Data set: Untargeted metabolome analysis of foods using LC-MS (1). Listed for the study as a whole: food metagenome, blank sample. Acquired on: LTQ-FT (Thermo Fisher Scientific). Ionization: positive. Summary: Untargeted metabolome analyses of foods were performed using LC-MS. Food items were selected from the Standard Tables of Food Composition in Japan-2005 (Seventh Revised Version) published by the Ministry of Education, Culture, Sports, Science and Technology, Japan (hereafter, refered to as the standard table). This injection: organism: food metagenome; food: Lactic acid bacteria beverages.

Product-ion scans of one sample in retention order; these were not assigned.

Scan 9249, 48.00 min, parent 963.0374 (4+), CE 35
• 1207.2722 — 100
• 1994.0399 — 86
• 1137.2932 — 73
• 933.9077 — 69
• 1898.9061 — 57
• 900.4926 — 47
• 1997.1788 — 43
• 919.3906 — 42
• 1036.8684 — 37
• 1990.3297 — 28
• 984.7588 — 23
• 1969.4840 — 21
• 1378.4496 — 20
• 1983.4708 — 19

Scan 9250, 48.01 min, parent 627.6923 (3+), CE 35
• 826.1708 — 100
• 588.8155 — 92
• 882.7139 — 84
• 720.8754 — 9
• 579.4246 — 5
• 721.5999 — 4
• 551.0423 — 4

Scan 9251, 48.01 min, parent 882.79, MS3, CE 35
• 868.7975 — 100
• 826.4072 — 65
• 732.2210 — 48
• 719.3320 — 47
• 744.4943 — 33
• 865.4286 — 30
• 818.9266 — 28
• 818.3105 — 26
• 727.8107 — 26
• 695.4388 — 24
• 691.1296 — 21
• 785.0382 — 21
• 805.7611 — 21
• 720.0812 — 20

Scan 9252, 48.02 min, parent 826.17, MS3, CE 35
• 817.3214 — 100
• 699.4752 — 84
• 803.4448 — 78
• 811.8408 — 73
• 698.1108 — 65
• 728.1401 — 65
• 769.4565 — 65
• 631.2767 — 53
• 741.2475 — 48
• 679.2753 — 47
• 671.7822 — 43
• 493.3776 — 42
• 719.6914 — 39
• 675.4809 — 38

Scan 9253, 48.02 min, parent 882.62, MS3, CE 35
• 868.4988 — 100
• 784.6609 — 66
• 737.1794 — 44
• 754.1614 — 43
• 478.0356 — 39
• 760.5835 — 39
• 732.6980 — 33
• 833.2838 — 31
• 719.4171 — 31
• 859.4698 — 29
• 860.3082 — 28
• 818.2358 — 23
• 744.2975 — 23
• 723.8836 — 23

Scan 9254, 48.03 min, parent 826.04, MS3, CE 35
• 804.1109 — 100
• 671.5501 — 59
• 811.9332 — 58
• 719.6432 — 47
• 728.3654 — 45
• 776.4985 — 30
• 711.4743 — 27
• 695.5604 — 24
• 812.7573 — 24
• 675.4963 — 23
• 697.5560 — 23
• 761.7559 — 22
• 565.2156 — 21
• 769.5202 — 18

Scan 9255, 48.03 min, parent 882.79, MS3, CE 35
• 868.8660 — 100
• 784.6956 — 30
• 826.3177 — 30
• 732.2354 — 26
• 817.9954 — 22
• 756.1953 — 20
• 625.4392 — 19
• 719.6461 — 17
• 873.6348 — 16
• 728.1883 — 16
• 775.6832 — 15
• 824.9490 — 15
• 860.9397 — 15
• 672.1580 — 14

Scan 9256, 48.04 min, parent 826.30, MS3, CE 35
• 728.0163 — 100
• 808.8430 — 83
• 719.3364 — 81
• 804.1002 — 67
• 812.5873 — 59
• 631.4589 — 49
• 518.9485 — 47
• 762.0607 — 46
• 803.0669 — 42
• 811.9216 — 41
• 616.1891 — 41
• 753.6732 — 39
• 743.8730 — 38
• 770.0178 — 38

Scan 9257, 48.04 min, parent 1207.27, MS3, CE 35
• 1121.8813 — 100
• 1137.4442 — 95
• 1023.5785 — 41
• 1186.3806 — 38
• 1169.6401 — 35
• 921.5306 — 35
• 1195.4023 — 33
• 1183.8470 — 31
• 1189.9176 — 26
• 1066.6511 — 24
• 1034.4463 — 22
• 694.2319 — 20
• 1037.7924 — 18
• 922.7874 — 18

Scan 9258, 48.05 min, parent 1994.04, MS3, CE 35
• 1986.0066 — 100
• 1991.0696 — 82
• 1980.4478 — 75
• 1975.0212 — 68
• 1958.1960 — 63
• 1952.2334 — 55
• 1979.4468 — 49
• 1982.6252 — 46
• 1905.8547 — 39
• 1992.3191 — 37
• 1892.6926 — 35
• 1983.4788 — 31
• 1910.9348 — 30
• 1968.6240 — 29

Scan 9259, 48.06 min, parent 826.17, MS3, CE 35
• 812.1734 — 100
• 727.9378 — 38
• 676.1909 — 29
• 817.2897 — 28
• 803.4217 — 28
• 762.2110 — 23
• 719.7476 — 23
• 769.7022 — 19
• 615.9368 — 17
• 631.4167 — 17
• 755.0966 — 16
• 720.7028 — 16
• 478.4790 — 13
• 809.0203 — 13

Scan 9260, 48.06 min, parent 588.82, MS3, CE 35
• 551.0294 — 100
• 513.4930 — 54
• 551.6356 — 32
• 541.8204 — 21
• 461.3705 — 9
• 517.5220 — 6
• 475.5350 — 5
• 291.9487 — 5
• 545.0226 — 4

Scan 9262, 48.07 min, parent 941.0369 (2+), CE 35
• 882.8475 — 100
• 826.2160 — 55
• 1151.7158 — 34
• 1440.8296 — 26
• 731.2786 — 18
• 1094.7299 — 18
• 1152.8162 — 17
• 1460.9553 — 16
• 1441.8744 — 15
• 730.3716 — 14
• 1264.7891 — 12
• 1462.0100 — 10
• 787.5654 — 10
• 873.9727 — 9

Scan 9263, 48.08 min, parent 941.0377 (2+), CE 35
• 882.5444 — 100
• 826.0424 — 59
• 1151.7880 — 48
• 1440.8047 — 34
• 1460.9359 — 26
• 1094.8337 — 21
• 730.4357 — 20
• 1264.8636 — 18
• 883.1789 — 17
• 983.5922 — 15
• 898.6628 — 14
• 1139.6448 — 14
• 731.0469 — 13
• 795.5266 — 11

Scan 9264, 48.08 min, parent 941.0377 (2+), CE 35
• 882.8522 — 100
• 826.2415 — 67
• 1151.8167 — 32
• 1440.8624 — 26
• 731.3318 — 24
• 1441.7968 — 20
• 883.6053 — 17
• 1152.8750 — 16
• 730.4197 — 15
• 1460.9867 — 14
• 1094.7581 — 13
• 1461.9388 — 12
• 1264.8469 — 11
• 827.0959 — 11

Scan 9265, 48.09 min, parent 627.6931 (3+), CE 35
• 882.7216 — 100
• 826.1768 — 96
• 588.7783 — 88
• 720.9479 — 12
• 551.0495 — 10
• 721.5590 — 5

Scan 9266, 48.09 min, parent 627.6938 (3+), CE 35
• 882.5817 — 100
• 588.7240 — 95
• 825.9904 — 90
• 720.9951 — 10
• 551.0253 — 9

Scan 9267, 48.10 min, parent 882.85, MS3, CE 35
• 868.8039 — 100
• 818.3278 — 64
• 826.1705 — 47
• 614.8722 — 28
• 784.5273 — 24
• 865.3524 — 20
• 754.1906 — 20
• 745.0162 — 18
• 776.4770 — 18
• 731.9570 — 18
• 656.4692 — 17
• 727.5889 — 16
• 732.6864 — 16
• 713.9456 — 16

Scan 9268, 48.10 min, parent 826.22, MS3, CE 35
• 812.0274 — 100
• 719.6094 — 47
• 803.4669 — 44
• 728.0912 — 36
• 675.8857 — 34
• 761.7260 — 32
• 749.1963 — 31
• 615.7382 — 28
• 804.3438 — 25
• 817.1213 — 21
• 664.0667 — 20
• 502.4664 — 18
• 745.2350 — 16
• 421.3101 — 16

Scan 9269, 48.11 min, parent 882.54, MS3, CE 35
• 732.0790 — 100
• 868.6215 — 98
• 784.4258 — 60
• 699.5811 — 47
• 615.3424 — 44
• 809.3591 — 37
• 559.0104 — 35
• 826.0486 — 32
• 753.9716 — 30
• 719.8717 — 28
• 671.6567 — 28
• 744.4092 — 26
• 574.5030 — 25
• 864.8502 — 23

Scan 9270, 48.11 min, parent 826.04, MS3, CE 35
• 812.0650 — 100
• 675.5175 — 49
• 728.2587 — 30
• 769.4477 — 28
• 761.6613 — 26
• 813.3929 — 23
• 642.8154 — 20
• 393.1409 — 17
• 721.2706 — 16
• 484.4354 — 13
• 804.4593 — 13
• 777.3036 — 9
• 788.6639 — 9
• 502.1801 — 9

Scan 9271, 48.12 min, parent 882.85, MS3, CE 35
• 818.3075 — 100
• 869.2095 — 87
• 868.5057 — 86
• 860.0669 — 55
• 826.0259 — 50
• 744.3154 — 31
• 784.7537 — 30
• 719.8576 — 29
• 754.1194 — 29
• 864.6191 — 27
• 830.7866 — 27
• 769.9050 — 25
• 865.9898 — 25
• 806.1566 — 25

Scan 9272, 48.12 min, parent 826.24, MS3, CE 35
• 812.0192 — 100
• 728.2662 — 98
• 719.5336 — 70
• 663.5410 — 53
• 817.5726 — 39
• 616.0100 — 38
• 804.0641 — 29
• 812.7670 — 27
• 816.8410 — 26
• 808.5568 — 26
• 744.3141 — 20
• 769.8244 — 20
• 753.6900 — 19
• 714.2935 — 19

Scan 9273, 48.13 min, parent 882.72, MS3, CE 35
• 868.5341 — 100
• 860.2874 — 41
• 732.1287 — 40
• 817.9298 — 36
• 784.3416 — 34
• 818.7007 — 32
• 720.0217 — 32
• 744.4474 — 30
• 809.6321 — 28
• 826.9457 — 28
• 825.9637 — 25
• 777.6553 — 23
• 727.7909 — 21
• 760.6231 — 21

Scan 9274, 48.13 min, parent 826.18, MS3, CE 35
• 812.0038 — 100
• 675.6193 — 45
• 728.3254 — 33
• 631.1539 — 26
• 812.7032 — 25
• 817.1352 — 22
• 761.8816 — 16
• 680.4789 — 15
• 721.4439 — 14
• 719.5839 — 14
• 697.3922 — 13
• 671.3559 — 13
• 614.9572 — 11
• 421.0354 — 11

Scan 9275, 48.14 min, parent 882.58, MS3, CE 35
• 868.7527 — 100
• 818.1828 — 76
• 826.0459 — 65
• 792.1957 — 55
• 719.8159 — 53
• 784.6051 — 48
• 421.2902 — 35
• 754.1218 — 32
• 671.2856 — 30
• 747.3656 — 30
• 826.9359 — 29
• 732.2240 — 28
• 744.4203 — 28
• 873.6047 — 26

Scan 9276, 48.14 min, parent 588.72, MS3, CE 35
• 551.0348 — 100
• 513.3060 — 49
• 541.6661 — 20
• 514.3132 — 9
• 481.4526 — 5

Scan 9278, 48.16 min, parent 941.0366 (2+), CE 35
• 882.7634 — 100
• 826.2606 — 54
• 1151.7677 — 30
• 1440.8745 — 22
• 731.2290 — 18
• 1441.8466 — 18
• 730.4254 — 17
• 1152.8552 — 14
• 1094.7999 — 14
• 898.6048 — 14
• 1460.9844 — 13
• 1264.8492 — 10
• 787.4363 — 8
• 1139.5972 — 8

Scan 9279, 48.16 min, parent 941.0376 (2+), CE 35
• 882.6368 — 100
• 826.0555 — 51
• 1151.7385 — 44
• 1440.8322 — 37
• 1460.8962 — 24
• 730.4979 — 19
• 1094.7451 — 17
• 1264.9344 — 16
• 1139.6764 — 14
• 731.2221 — 14
• 787.4349 — 12
• 898.7239 — 12
• 795.5819 — 11
• 873.7770 — 9

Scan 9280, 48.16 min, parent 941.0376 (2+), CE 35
• 882.8281 — 100
• 826.3106 — 67
• 1151.7792 — 40
• 1440.8278 — 27
• 883.6590 — 24
• 1152.7744 — 22
• 731.3351 — 22
• 1441.8196 — 21
• 730.3834 — 16
• 1461.9402 — 15
• 1460.9852 — 15
• 898.6583 — 12
• 827.2013 — 11
• 1094.7493 — 10

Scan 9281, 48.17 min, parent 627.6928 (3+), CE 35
• 882.7801 — 100
• 588.7838 — 93
• 826.2175 — 93
• 721.0791 — 19
• 550.8461 — 9

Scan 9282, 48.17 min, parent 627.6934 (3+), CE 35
• 826.0418 — 100
• 588.7023 — 93
• 882.5193 — 89
• 720.9617 — 14
• 550.9997 — 9
• 570.4495 — 4

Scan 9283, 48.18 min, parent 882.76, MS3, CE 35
• 818.1996 — 100
• 826.1499 — 98
• 719.9879 — 91
• 868.7744 — 91
• 744.4780 — 65
• 732.3346 — 59
• 848.7458 — 57
• 809.4752 — 56
• 784.8477 — 55
• 754.2071 — 53
• 864.8105 — 52
• 801.3373 — 48
• 860.7144 — 47
• 830.3174 — 45

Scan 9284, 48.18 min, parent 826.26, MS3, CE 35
• 812.1989 — 100
• 803.3226 — 70
• 769.8619 — 65
• 817.4286 — 53
• 697.4509 — 52
• 804.5740 — 48
• 761.7957 — 46
• 337.2073 — 42
• 813.4230 — 41
• 720.5394 — 39
• 676.2426 — 39
• 547.2679 — 36
• 777.5111 — 34
• 616.1567 — 34

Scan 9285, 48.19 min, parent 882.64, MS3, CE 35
• 868.4871 — 100
• 784.6171 — 94
• 731.9866 — 79
• 826.0354 — 76
• 776.4766 — 53
• 727.9948 — 51
• 817.6833 — 47
• 719.4643 — 41
• 864.9293 — 41
• 769.3477 — 37
• 410.4961 — 33
• 756.0864 — 32
• 818.4695 — 32
• 523.4930 — 27

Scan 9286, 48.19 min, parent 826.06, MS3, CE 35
• 811.9434 — 100
• 675.6182 — 71
• 761.7469 — 59
• 719.6132 — 57
• 748.9178 — 56
• 727.9929 — 51
• 582.4556 — 38
• 803.8188 — 36
• 683.5429 — 32
• 769.5848 — 29
• 302.2891 — 29
• 601.9219 — 28
• 478.3236 — 24
• 597.4464 — 24

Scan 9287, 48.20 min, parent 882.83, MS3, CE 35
• 868.5540 — 100
• 818.5914 — 56
• 744.3802 — 48
• 860.2689 — 47
• 785.0972 — 42
• 711.4702 — 41
• 873.9775 — 37
• 784.4550 — 36
• 806.0512 — 34
• 825.8109 — 31
• 728.3587 — 29
• 731.9478 — 29
• 754.1127 — 28
• 681.1592 — 27

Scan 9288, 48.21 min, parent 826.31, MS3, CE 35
• 812.1776 — 100
• 675.7136 — 90
• 769.7181 — 36
• 761.7619 — 32
• 777.9201 — 31
• 720.5180 — 30
• 631.2916 — 29
• 711.5588 — 25
• 719.2066 — 21
• 655.2417 — 19
• 804.7189 — 19
• 754.9864 — 18
• 559.3445 — 18
• 310.1837 — 16

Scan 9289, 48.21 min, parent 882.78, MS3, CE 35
• 818.1904 — 100
• 868.4703 — 87
• 869.2147 — 74
• 826.3574 — 59
• 744.3239 — 56
• 784.6689 — 51
• 735.9865 — 42
• 728.0703 — 39
• 732.5796 — 34
• 690.7019 — 33
• 873.8310 — 32
• 731.9105 — 29
• 788.3768 — 28
• 672.5563 — 26

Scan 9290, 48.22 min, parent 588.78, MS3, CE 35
• 551.0901 — 100
• 513.4509 — 36
• 517.6927 — 13
• 541.3398 — 8

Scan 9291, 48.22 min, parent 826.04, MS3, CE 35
• 812.0631 — 100
• 657.5505 — 47
• 683.6108 — 45
• 713.0458 — 41
• 728.0386 — 36
• 675.7137 — 36
• 559.7057 — 34
• 787.6420 — 29
• 776.2687 — 29
• 796.5777 — 28
• 749.0869 — 25
• 599.2107 — 25
• 777.4421 — 25
• 699.3796 — 23

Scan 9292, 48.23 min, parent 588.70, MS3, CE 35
• 551.0468 — 100
• 513.2947 — 69
• 480.9367 — 18
• 570.5493 — 12
• 324.1611 — 8
• 296.1284 — 7
• 514.2195 — 7
• 541.7200 — 7
• 544.5164 — 6
• 183.1118 — 5
• 394.2598 — 5

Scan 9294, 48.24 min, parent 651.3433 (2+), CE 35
• 839.4552 — 100
• 1071.5117 — 90
• 707.3772 — 61
• 595.3787 — 45
• 463.1356 — 33
• 1002.4853 — 16
• 231.1029 — 13
• 300.1542 — 10
• 742.4341 — 7
• 689.3983 — 6
• 594.7490 — 5
• 435.2981 — 4

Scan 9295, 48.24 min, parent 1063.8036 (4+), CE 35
• 1304.8684 — 100
• 1967.3118 — 28
• 1972.1959 — 27
• 1970.2418 — 16
• 1902.2296 — 13
• 1255.9011 — 9
• 1922.3827 — 8
• 1980.9208 — 8
• 1337.0529 — 7
• 1975.3754 — 6
• 1995.4363 — 6
• 1976.5341 — 5
• 1960.6345 — 5
• 1956.8322 — 5

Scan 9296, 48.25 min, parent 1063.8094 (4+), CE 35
• 1305.0721 — 100
• 1921.2478 — 12
• 1255.9244 — 7
• 1993.2758 — 5

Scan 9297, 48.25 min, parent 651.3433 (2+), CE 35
• 839.4490 — 100
• 1071.5369 — 76
• 707.3640 — 63
• 595.3821 — 61
• 463.1705 — 38
• 840.4554 — 30
• 1072.6260 — 29
• 231.0289 — 18
• 708.3821 — 16
• 1002.5627 — 11
• 596.4479 — 9
• 435.2824 — 7
• 300.1109 — 7
• 742.3905 — 7

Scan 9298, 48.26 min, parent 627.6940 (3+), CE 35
• 588.7470 — 100
• 882.5300 — 93
• 826.0216 — 90
• 720.9473 — 16
• 550.9530 — 10
• 826.7778 — 5
• 441.3305 — 4

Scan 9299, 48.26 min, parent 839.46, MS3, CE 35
• 595.4700 — 100
• 609.5152 — 33
• 365.2129 — 17
• 337.0819 — 5
• 594.6863 — 5

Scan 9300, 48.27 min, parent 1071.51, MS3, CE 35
• 827.4889 — 100
• 1043.5708 — 49
• 1053.4827 — 42
• 609.3713 — 39
• 809.5280 — 31
• 908.5515 — 23
• 1026.6697 — 23
• 929.4302 — 16
• 664.4705 — 15
• 451.5450 — 14
• 917.7759 — 14
• 1008.4891 — 13
• 637.8197 — 12
• 655.4785 — 11

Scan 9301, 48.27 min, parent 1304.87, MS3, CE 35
• 1255.7886 — 100
• 1288.8171 — 69
• 1278.1086 — 53
• 691.2325 — 47
• 1166.4343 — 46
• 1133.0264 — 45
• 1256.5598 — 45
• 1290.3191 — 44
• 1224.4994 — 38
• 1267.8180 — 38
• 1206.2429 — 36
• 1120.7302 — 35
• 1106.9878 — 33
• 1228.7214 — 32

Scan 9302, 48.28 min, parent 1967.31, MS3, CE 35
• 1963.7368 — 100
• 1919.8738 — 41
• 1962.2527 — 33
• 1954.3298 — 29
• 1957.1753 — 28
• 1912.0583 — 15
• 1958.9878 — 14
• 1929.9500 — 14
• 1913.8035 — 13
• 1853.5793 — 11
• 1952.1360 — 10
• 1915.6160 — 10
• 1872.0825 — 10
• 1947.8044 — 9

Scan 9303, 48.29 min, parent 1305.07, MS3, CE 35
• 1255.6433 — 100
• 1289.7234 — 58
• 1267.3801 — 58
• 1234.9320 — 56
• 1287.4413 — 51
• 1189.1245 — 49
• 1261.2661 — 44
• 1250.3621 — 39
• 1290.6741 — 36
• 1196.3853 — 34
• 1228.8381 — 31
• 691.5234 — 29
• 1118.0435 — 28
• 1284.1674 — 27

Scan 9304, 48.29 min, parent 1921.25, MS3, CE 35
• 1904.0520 — 100
• 1916.3076 — 57
• 1878.9443 — 36
• 1911.3625 — 34
• 1888.1201 — 33
• 1820.5623 — 25
• 1882.7366 — 24
• 1871.8508 — 18
• 1917.4026 — 17
• 1900.4978 — 16
• 1894.3391 — 14
• 1853.5596 — 14
• 1861.2546 — 13
• 1870.3667 — 13

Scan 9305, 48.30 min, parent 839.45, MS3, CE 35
• 595.4295 — 100
• 609.4036 — 24
• 365.1981 — 11
• 337.1353 — 5
• 706.5025 — 5

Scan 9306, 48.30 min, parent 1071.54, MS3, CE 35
• 1053.5088 — 100
• 1043.6567 — 51
• 827.4830 — 29
• 664.4973 — 28
• 809.3488 — 27
• 908.5645 — 19
• 445.1989 — 16
• 772.3898 — 15
• 599.2568 — 13
• 707.7381 — 10
• 646.4683 — 9
• 929.4124 — 8
• 672.2562 — 8
• 812.6632 — 8

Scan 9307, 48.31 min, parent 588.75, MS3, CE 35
• 513.2519 — 100
• 551.2467 — 31
• 541.6077 — 30
• 432.9606 — 17
• 325.0549 — 10
• 551.9079 — 8
• 466.2250 — 6
• 421.4053 — 6

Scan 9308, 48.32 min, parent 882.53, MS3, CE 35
• 719.7136 — 100
• 826.0923 — 49
• 784.6837 — 44
• 818.0593 — 32
• 808.3529 — 29
• 737.0568 — 28
• 791.9739 — 25
• 754.2695 — 25
• 851.0080 — 21
• 860.5164 — 21
• 868.5386 — 17
• 755.9622 — 17
• 324.3357 — 15
• 672.6612 — 14

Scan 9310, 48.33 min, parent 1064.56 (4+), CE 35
• 1305.0471 — 100
• 1995.2843 — 15
• 1256.0273 — 8
• 1337.5497 — 7
• 1972.8947 — 6
• 1298.9314 — 4

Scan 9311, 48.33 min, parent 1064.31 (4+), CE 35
• 1304.8190 — 100
• 1939.1735 — 34
• 1974.8627 — 25
• 1907.3385 — 15
• 1998.4685 — 14
• 1990.7076 — 14
• 1987.4525 — 10
• 1992.1642 — 9
• 1985.5242 — 9
• 1963.2299 — 7
• 1305.5854 — 6
• 1965.3253 — 6
• 1929.2753 — 6
• 1938.2037 — 6

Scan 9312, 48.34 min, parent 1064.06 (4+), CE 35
• 1996.6013 — 100
• 1985.2592 — 51
• 1970.4442 — 24
• 1304.8412 — 18
• 1988.0060 — 18
• 1959.3473 — 16
• 1963.2240 — 12
• 1947.4143 — 11
• 1984.1324 — 10
• 1925.7679 — 9
• 1986.3689 — 9
• 1935.2797 — 7
• 1993.4548 — 6
• 1881.7893 — 6

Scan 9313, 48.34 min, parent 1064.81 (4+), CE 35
• 1305.2380 — 100
• 1953.1222 — 7
• 1256.1272 — 6

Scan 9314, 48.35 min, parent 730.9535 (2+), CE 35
• 672.6498 — 100
• 616.0955 — 79
• 1020.6870 — 30
• 559.5244 — 14
• 602.0602 — 12
• 1151.8075 — 11
• 1094.7483 — 11
• 632.9648 — 11
• 1230.8634 — 7
• 658.7780 — 7
• 1021.7602 — 7
• 719.5408 — 7
• 441.3716 — 6
• 1264.8610 — 6

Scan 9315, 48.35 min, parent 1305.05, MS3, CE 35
• 1255.9333 — 100
• 1200.2393 — 64
• 1235.2006 — 43
• 1267.4056 — 27
• 1290.1541 — 25
• 1261.0006 — 24
• 1261.6873 — 23
• 1223.6038 — 22
• 1283.9846 — 22
• 1189.1090 — 20
• 1117.6995 — 20
• 1234.4700 — 19
• 1077.9832 — 19
• 691.4097 — 19

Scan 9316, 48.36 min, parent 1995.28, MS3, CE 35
• 1967.2798 — 100
• 1983.6560 — 36
• 1934.1873 — 24
• 1963.2180 — 22
• 1916.4976 — 16
• 1949.4353 — 15
• 1932.6550 — 13
• 1978.7573 — 11
• 1973.2258 — 11
• 1947.1174 — 10
• 1979.9314 — 9
• 1895.2253 — 9
• 1964.6707 — 7
• 1941.0081 — 7

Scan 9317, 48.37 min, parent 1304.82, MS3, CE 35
• 1255.5585 — 100
• 1234.8940 — 58
• 691.4855 — 38
• 1262.8770 — 31
• 1236.6738 — 28
• 1267.1077 — 28
• 1289.5938 — 27
• 1200.3132 — 26
• 1196.8914 — 23
• 1117.6793 — 22
• 1045.6481 — 22
• 1189.1002 — 21
• 1288.4600 — 20
• 1262.0842 — 18

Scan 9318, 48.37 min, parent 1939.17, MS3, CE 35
• 1894.0576 — 100
• 1890.3494 — 31
• 1916.4119 — 21
• 1867.5879 — 19
• 1875.9160 — 19
• 1920.9011 — 18
• 1925.5852 — 15
• 1488.5103 — 14
• 1836.0266 — 13
• 1904.0771 — 12
• 1933.5720 — 12
• 1901.0203 — 12
• 1871.3269 — 11
• 1907.6882 — 11

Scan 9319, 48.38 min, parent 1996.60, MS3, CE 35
• 1965.4041 — 100
• 1981.9031 — 61
• 1915.8918 — 46
• 1991.1663 — 36
• 1989.1523 — 18
• 1927.5867 — 18
• 1984.8347 — 17
• 1961.5857 — 17
• 1986.8118 — 16
• 1943.8201 — 14
• 1964.3579 — 13
• 1976.1592 — 13
• 1971.0706 — 12
• 1947.1355 — 12

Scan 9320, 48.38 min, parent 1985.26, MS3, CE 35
• 1983.6362 — 100
• 1958.8303 — 77
• 1974.6184 — 60
• 1978.7896 — 49
• 1910.1636 — 47
• 1907.8574 — 38
• 1920.9082 — 36
• 1955.0737 — 35
• 1919.1194 — 29
• 1926.2180 — 28
• 1887.7432 — 27
• 1956.3972 — 22
• 1852.6890 — 21
• 1953.8916 — 20

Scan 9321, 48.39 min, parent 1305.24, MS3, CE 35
• 1256.0110 — 100
• 1206.4451 — 96
• 1267.4734 — 77
• 1200.6426 — 75
• 1235.1896 — 55
• 1284.9124 — 54
• 1289.7935 — 50
• 1241.1243 — 50
• 1191.8679 — 48
• 1194.3689 — 48
• 1155.9940 — 47
• 1261.7742 — 44
• 1250.4019 — 41
• 1118.2092 — 36

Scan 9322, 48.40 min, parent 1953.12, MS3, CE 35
• 1937.3325 — 100
• 1925.4949 — 34
• 1897.6934 — 32
• 1886.6360 — 30
• 1880.6357 — 27
• 1931.1501 — 26
• 1857.4106 — 24
• 1934.8347 — 20
• 1923.9360 — 19
• 1845.1140 — 16
• 1901.8665 — 14
• 1935.9446 — 14
• 1790.5989 — 13
• 1932.8550 — 13

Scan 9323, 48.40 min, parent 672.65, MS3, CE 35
• 616.0753 — 100
• 658.5773 — 38
• 574.3911 — 8
• 559.4971 — 7
• 623.2039 — 6
• 601.9490 — 6
• 625.3373 — 5
• 517.7498 — 5

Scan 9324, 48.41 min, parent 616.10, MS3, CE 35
• 602.1085 — 100
• 559.4130 — 82
• 607.1425 — 25
• 546.1080 — 21
• 518.0076 — 21
• 560.0786 — 20
• 512.5094 — 19
• 567.6544 — 13
• 566.6611 — 11
• 510.7897 — 9
• 513.3943 — 9
• 484.2217 — 7
• 400.1508 — 6
• 183.1348 — 6

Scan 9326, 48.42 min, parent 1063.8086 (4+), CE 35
• 1305.0438 — 100
• 1986.3010 — 9
• 1956.8236 — 8
• 1255.9758 — 7
• 1298.9939 — 6
• 1337.5093 — 5
• 1992.7882 — 5

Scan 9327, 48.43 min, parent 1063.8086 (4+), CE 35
• 1304.8076 — 100
• 1980.1589 — 47
• 1987.4987 — 46
• 1929.8253 — 41
• 1864.7789 — 36
• 1999.7523 — 28
• 1995.0685 — 23
• 1959.6254 — 22
• 1998.0129 — 22
• 1936.7289 — 21
• 1913.7483 — 20
• 1960.9537 — 19
• 1971.2399 — 17
• 1940.5823 — 17

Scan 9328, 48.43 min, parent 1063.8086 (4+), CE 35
• 1305.2618 — 100
• 1256.4646 — 9
• 1962.5852 — 7
• 1976.4221 — 4

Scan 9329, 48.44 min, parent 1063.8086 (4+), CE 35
• 1305.4989 — 100
• 1256.4500 — 10
• 1984.4943 — 5
• 1299.5259 — 5
• 1337.9017 — 5

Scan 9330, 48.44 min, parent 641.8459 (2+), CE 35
• 1071.6228 — 100
• 820.5519 — 64
• 707.4496 — 27
• 463.1791 — 27
• 576.3719 — 22
• 723.3987 — 8
• 212.1361 — 7
• 300.1138 — 7
• 560.4322 — 5
• 983.6333 — 5
• 435.3492 — 4

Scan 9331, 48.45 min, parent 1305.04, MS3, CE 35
• 1261.3865 — 100
• 1234.9460 — 92
• 1250.2355 — 78
• 1189.1531 — 75
• 1177.1243 — 60
• 1244.0481 — 54
• 1200.4702 — 53
• 1289.8098 — 47
• 1221.8566 — 40
• 1267.2527 — 40
• 1251.9724 — 39
• 1087.6489 — 39
• 1215.2347 — 38
• 1229.7515 — 37

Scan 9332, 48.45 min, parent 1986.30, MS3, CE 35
• 1950.2571 — 100
• 1965.2026 — 63
• 1975.0786 — 43
• 1966.6331 — 29
• 1944.3237 — 25
• 1955.8335 — 24
• 1903.5798 — 23
• 1968.1663 — 21
• 1953.4111 — 21
• 1983.3845 — 20
• 1971.1946 — 19
• 1934.2656 — 17
• 1840.8743 — 16
• 1940.9504 — 15

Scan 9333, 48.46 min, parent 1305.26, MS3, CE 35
• 1256.1223 — 100
• 1267.4366 — 98
• 1290.0657 — 88
• 1250.0950 — 73
• 1243.3102 — 67
• 1283.7795 — 62
• 1290.9521 — 60
• 1234.9683 — 59
• 1268.5067 — 56
• 1263.1544 — 55
• 691.3600 — 53
• 1261.2864 — 53
• 1212.7607 — 51
• 1255.2468 — 48

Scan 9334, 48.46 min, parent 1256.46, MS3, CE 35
• 1212.5192 — 100
• 1175.1130 — 35
• 1199.1151 — 29
• 1225.8171 — 25
• 1128.4777 — 21
• 922.7573 — 17
• 937.2406 — 14
• 996.5454 — 14
• 1233.0696 — 14
• 544.4119 — 13
• 704.1805 — 12
• 452.5708 — 11
• 736.1776 — 9
• 1234.9137 — 9

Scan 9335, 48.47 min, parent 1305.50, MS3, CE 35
• 1261.6174 — 100
• 1255.7941 — 93
• 1290.1260 — 75
• 1234.6364 — 66
• 1192.0605 — 64
• 1256.4590 — 63
• 1250.6584 — 63
• 1290.7703 — 62
• 1200.7957 — 50
• 1271.2556 — 46
• 1267.8132 — 45
• 1263.7554 — 40
• 1287.6116 — 39
• 1289.0585 — 38

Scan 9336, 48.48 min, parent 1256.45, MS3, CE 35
• 1167.9375 — 100
• 1144.1379 — 96
• 1081.6429 — 84
• 1241.8605 — 74
• 1212.6454 — 72
• 1235.2803 — 61
• 1104.2318 — 51
• 987.7003 — 50
• 972.5745 — 49
• 1137.3358 — 48
• 1200.9541 — 46
• 926.7242 — 39
• 937.8201 — 38
• 1241.1416 — 35

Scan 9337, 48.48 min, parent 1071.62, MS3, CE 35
• 1053.6289 — 100
• 1043.5903 — 71
• 827.5071 — 54
• 609.4289 — 23
• 664.4809 — 22
• 809.1833 — 21
• 974.2789 — 17
• 799.4333 — 13
• 562.0751 — 9
• 337.2440 — 8
• 1026.0205 — 8
• 707.5482 — 8
• 365.2913 — 7
• 908.5007 — 7

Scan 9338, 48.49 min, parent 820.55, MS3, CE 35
• 576.4485 — 100
• 609.3649 — 24
• 365.2891 — 7

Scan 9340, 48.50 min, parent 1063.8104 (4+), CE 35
• 1870.7649 — 100
• 1998.5419 — 88
• 1304.7924 — 64
• 1992.9484 — 54
• 1981.8459 — 51
• 1988.5002 — 24
• 1931.1642 — 22
• 1964.0175 — 21
• 1926.5675 — 18
• 1959.8123 — 17
• 1993.6820 — 16
• 1805.7494 — 16
• 1958.1819 — 15
• 1985.1150 — 14

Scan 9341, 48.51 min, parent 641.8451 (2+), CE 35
• 1071.5435 — 100
• 820.5079 — 69
• 707.3649 — 28
• 576.3843 — 24
• 463.1713 — 18
• 212.1723 — 12
• 983.5628 — 9
• 560.2966 — 4

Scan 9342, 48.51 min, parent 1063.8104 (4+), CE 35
• 1305.2732 — 100
• 1256.3035 — 10
• 1299.2743 — 5

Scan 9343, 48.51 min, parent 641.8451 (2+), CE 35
• 1071.5051 — 100
• 820.4536 — 83
• 1072.5918 — 41
• 463.2377 — 37
• 821.5812 — 26
• 576.3854 — 25
• 707.3967 — 23
• 212.0870 — 12
• 983.5069 — 10
• 435.2500 — 7
• 708.5298 — 6
• 300.1180 — 6
• 723.3738 — 6
• 560.3887 — 5

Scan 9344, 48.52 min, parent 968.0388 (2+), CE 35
• 910.1818 — 100
• 909.5031 — 93
• 1205.7610 — 63
• 853.6878 — 59
• 853.0016 — 48
• 1206.7065 — 42
• 1148.6749 — 39
• 1514.9609 — 35
• 1494.6991 — 34
• 730.4493 — 33
• 758.1568 — 31
• 1149.8206 — 24
• 787.6397 — 23
• 1318.7924 — 23

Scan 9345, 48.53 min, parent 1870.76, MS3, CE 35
• 1843.7733 — 100
• 1855.3492 — 63
• 1862.7814 — 54
• 1579.2208 — 27
• 1831.8575 — 23
• 665.3894 — 21
• 1830.1227 — 19
• 1750.3224 — 18
• 1170.8472 — 18
• 1815.7225 — 17
• 1087.0970 — 16
• 1856.5010 — 12
• 1556.0643 — 12
• 1802.5580 — 11
